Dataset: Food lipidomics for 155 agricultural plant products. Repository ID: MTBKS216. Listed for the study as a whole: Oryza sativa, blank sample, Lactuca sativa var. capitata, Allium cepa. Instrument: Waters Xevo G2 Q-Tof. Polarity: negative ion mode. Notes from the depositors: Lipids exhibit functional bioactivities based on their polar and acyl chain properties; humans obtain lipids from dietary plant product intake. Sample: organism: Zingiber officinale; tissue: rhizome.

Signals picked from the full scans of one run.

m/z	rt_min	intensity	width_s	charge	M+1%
739.453	12.58	1.6e2	5	-	-
696.456	12.59	5.6e2	1	-	-
159.890	12.59	1.6e2	3	-	-
299.203	12.59	6.2e2	4	-	-
215.974	12.59	2.8e2	1	-	-
182.837	12.59	1.8e2	2	-	-
146.965	12.60	4.7e2	2	-	-
197.809	12.60	2.0e2	1	-	-
158.976	12.61	5.6e2	2	-	-
669.434	12.61	1.8e2	2	-	-
673.467	12.62	3.4e2	1	-	-
134.035	12.62	3.0e2	1	-	-
320.712	12.62	2.3e2	2	-	-
758.469	12.63	2.7e2	3	-	-
221.839	12.63	2.0e2	2	-	-
320.718	12.64	3.0e2	3	-	-
180.841	12.64	7.5e2	4	-	-
144.882	12.64	3.8e2	1	-	-
318.722	12.64	1.9e2	6	-	-
109.040	12.65	8.2e2	2	-	-
158.974	12.65	6.5e2	5	-	-
322.716	12.65	5.3e2	2	-	-
673.478	12.65	2.5e2	4	-	-
693.452	12.66	1.6e2	3	-	-
672.464	12.66	5.6e2	4	-	-
696.493	12.66	1.8e2	2	-	-
144.881	12.68	2.9e2	2	-	-
143.035	12.68	2.6e2	2	-	-
694.448	12.68	2.2e2	3	-	-
146.966	12.68	4.4e2	5	-	-
101.933	12.68	1.6e2	4	-	-
693.444	12.69	3.8e2	2	-	-
739.446	12.69	1.8e2	2	-	-
737.436	12.69	1.7e2	2	-	-
219.840	12.69	2.0e2	3	-	-
221.841	12.70	1.8e2	2	-	-
136.052	12.70	1.6e2	2	-	-
734.465	12.72	2.4e2	3	-	-
123.055	12.72	2.0e2	1	-	-
145.929	12.72	4.2e2	1	-	-
